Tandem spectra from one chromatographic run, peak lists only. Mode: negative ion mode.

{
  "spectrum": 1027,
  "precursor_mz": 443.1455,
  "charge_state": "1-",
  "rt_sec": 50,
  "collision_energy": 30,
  "peakList": [[59.014, 100], [122.025, 73], [136.040, 72], [422.502, 31]]
}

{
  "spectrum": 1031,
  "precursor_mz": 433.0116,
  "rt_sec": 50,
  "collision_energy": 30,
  "peakList": [[59.014, 26], [66.044, 11], [97.127, 12], [136.999, 12], [231.067, 14], [284.975, 100], [339.669, 12], [433.012, 26]]
}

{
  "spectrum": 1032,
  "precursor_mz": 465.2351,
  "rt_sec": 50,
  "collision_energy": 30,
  "peakList": [[58.001, 45], [69.917, 43], [103.041, 41], [354.105, 42], [465.237, 100]]
}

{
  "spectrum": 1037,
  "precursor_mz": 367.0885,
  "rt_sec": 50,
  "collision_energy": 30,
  "peakList": [[59.014, 21], [113.850, 9], [322.066, 12], [367.088, 100]]
}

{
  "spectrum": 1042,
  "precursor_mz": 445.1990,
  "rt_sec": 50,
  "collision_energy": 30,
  "peakList": [[59.014, 100], [99.977, 10], [129.055, 13], [240.176, 12], [310.898, 11], [355.168, 27], [385.176, 21], [427.057, 23]]
}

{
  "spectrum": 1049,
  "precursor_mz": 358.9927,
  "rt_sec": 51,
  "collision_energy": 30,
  "peakList": [[59.014, 94], [102.121, 7], [240.796, 8], [299.028, 22], [337.008, 7], [342.962, 21], [358.994, 100]]
}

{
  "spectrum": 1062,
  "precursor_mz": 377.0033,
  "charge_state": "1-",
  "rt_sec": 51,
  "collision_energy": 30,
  "peakList": [[59.014, 54], [79.085, 11], [284.974, 74], [358.993, 100]]
}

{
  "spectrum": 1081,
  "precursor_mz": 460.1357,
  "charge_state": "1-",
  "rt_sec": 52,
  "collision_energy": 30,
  "peakList": [[59.014, 12], [61.032, 7], [61.988, 100], [127.835, 7]]
}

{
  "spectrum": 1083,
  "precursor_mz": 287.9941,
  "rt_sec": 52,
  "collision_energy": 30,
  "peakList": [[59.014, 100], [62.017, 5], [227.973, 7]]
}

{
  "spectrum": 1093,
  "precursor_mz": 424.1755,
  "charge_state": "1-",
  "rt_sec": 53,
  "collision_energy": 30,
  "peakList": [[56.567, 13], [59.030, 12], [61.988, 100], [66.594, 13], [74.448, 15], [79.260, 13], [87.772, 14], [342.207, 19]]
}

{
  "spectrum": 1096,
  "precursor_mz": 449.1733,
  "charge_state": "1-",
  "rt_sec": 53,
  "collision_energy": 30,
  "peakList": [[59.014, 100], [61.988, 87], [87.009, 98], [378.674, 71]]
}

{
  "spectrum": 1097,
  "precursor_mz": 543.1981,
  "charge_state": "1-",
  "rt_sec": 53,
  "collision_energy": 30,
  "peakList": [[59.014, 38], [87.009, 89], [145.051, 100], [152.858, 28], [190.052, 57]]
}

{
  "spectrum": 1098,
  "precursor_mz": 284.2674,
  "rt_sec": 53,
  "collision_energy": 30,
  "peakList": [[59.014, 100], [207.138, 6], [225.009, 7], [284.267, 64]]
}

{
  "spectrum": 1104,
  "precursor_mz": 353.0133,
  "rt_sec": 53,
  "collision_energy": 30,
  "peakList": [[59.014, 100], [236.945, 41], [258.086, 40], [299.027, 46]]
}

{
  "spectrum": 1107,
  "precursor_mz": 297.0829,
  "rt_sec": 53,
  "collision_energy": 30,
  "peakList": [[59.014, 100], [62.951, 18], [121.030, 17], [135.988, 16], [217.068, 17], [219.052, 33], [237.060, 79]]
}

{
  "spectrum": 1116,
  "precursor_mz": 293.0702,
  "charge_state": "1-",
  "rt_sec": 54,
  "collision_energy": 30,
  "peakList": [[59.014, 1], [188.969, 1], [193.160, 2], [220.146, 1], [221.156, 2], [236.104, 3], [249.184, 1], [293.070, 100]]
}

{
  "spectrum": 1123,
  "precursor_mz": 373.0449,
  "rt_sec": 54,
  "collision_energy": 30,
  "peakList": [[59.014, 32], [61.988, 5], [150.989, 5], [225.008, 26], [295.066, 19], [355.036, 10], [357.014, 100]]
}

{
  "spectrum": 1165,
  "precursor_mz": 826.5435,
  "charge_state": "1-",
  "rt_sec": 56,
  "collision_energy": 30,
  "peakList": [[146.704, 87], [151.328, 100]]
}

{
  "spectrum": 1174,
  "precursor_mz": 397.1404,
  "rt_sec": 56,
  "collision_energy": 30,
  "peakList": [[59.014, 100], [64.977, 31], [77.916, 27], [136.985, 26], [145.127, 30], [245.064, 31], [309.018, 29]]
}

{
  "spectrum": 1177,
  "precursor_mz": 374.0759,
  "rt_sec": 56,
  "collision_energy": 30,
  "peakList": [[59.014, 15], [61.988, 100], [131.028, 6], [225.008, 12], [226.009, 10], [251.227, 8], [358.014, 90]]
}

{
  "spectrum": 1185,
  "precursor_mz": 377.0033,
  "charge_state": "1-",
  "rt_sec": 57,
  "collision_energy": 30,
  "peakList": [[59.014, 18], [157.124, 6], [284.974, 71], [358.993, 100]]
}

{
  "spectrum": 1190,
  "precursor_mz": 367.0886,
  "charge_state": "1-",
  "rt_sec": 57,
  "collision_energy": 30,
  "peakList": [[55.933, 6], [59.014, 12], [109.119, 6], [220.812, 6], [317.701, 5], [351.059, 13], [367.088, 100]]
}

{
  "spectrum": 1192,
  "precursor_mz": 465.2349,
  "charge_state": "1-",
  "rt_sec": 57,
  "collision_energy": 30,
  "peakList": [[59.014, 15], [61.989, 11], [62.966, 10], [87.009, 13], [219.270, 11], [269.875, 12], [278.878, 9], [351.662, 10], [465.237, 100]]
}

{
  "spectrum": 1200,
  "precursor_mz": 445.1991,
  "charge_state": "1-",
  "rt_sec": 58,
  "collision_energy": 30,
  "peakList": [[59.014, 100], [149.061, 16], [284.977, 13], [353.039, 9], [355.167, 26], [385.180, 10], [427.056, 45]]
}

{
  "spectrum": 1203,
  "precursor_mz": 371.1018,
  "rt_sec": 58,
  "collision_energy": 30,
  "peakList": [[59.014, 17], [293.070, 100], [353.037, 30]]
}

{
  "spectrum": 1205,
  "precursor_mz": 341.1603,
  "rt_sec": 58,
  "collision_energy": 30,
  "peakList": [[59.014, 100], [62.979, 23], [87.009, 33], [101.081, 18]]
}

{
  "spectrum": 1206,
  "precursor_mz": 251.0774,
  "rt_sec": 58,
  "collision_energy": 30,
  "peakList": [[79.014, 100], [159.929, 89], [206.035, 88]]
}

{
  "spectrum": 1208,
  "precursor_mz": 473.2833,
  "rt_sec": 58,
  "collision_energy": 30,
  "peakList": [[59.014, 100]]
}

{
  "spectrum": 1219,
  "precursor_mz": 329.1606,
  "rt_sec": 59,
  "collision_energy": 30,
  "peakList": [[59.014, 100], [87.009, 24], [225.078, 16], [311.224, 19], [329.163, 61]]
}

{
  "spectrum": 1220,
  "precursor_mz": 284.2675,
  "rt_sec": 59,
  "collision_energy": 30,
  "peakList": [[59.014, 42], [65.055, 10], [67.008, 8], [98.884, 9], [244.726, 9], [260.951, 9], [284.267, 100]]
}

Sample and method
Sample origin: Caenorhabditis elegans
MS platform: Thermo Orbitrap ID-X Tribrid
Sample: method: negative mode lipidomics, C18; genotype: osm-8(dr170) ptr-23(dr180) double mutant; medium: NGM plates with OP50, 51 mM NaCl; time: day 1 adult; material: whole worms (day 1 adults); chromatography: Reversed phase; Thermo Accucore Vanquish C18+ UHPLC (100 x 2.1mm, 1.5um)
Data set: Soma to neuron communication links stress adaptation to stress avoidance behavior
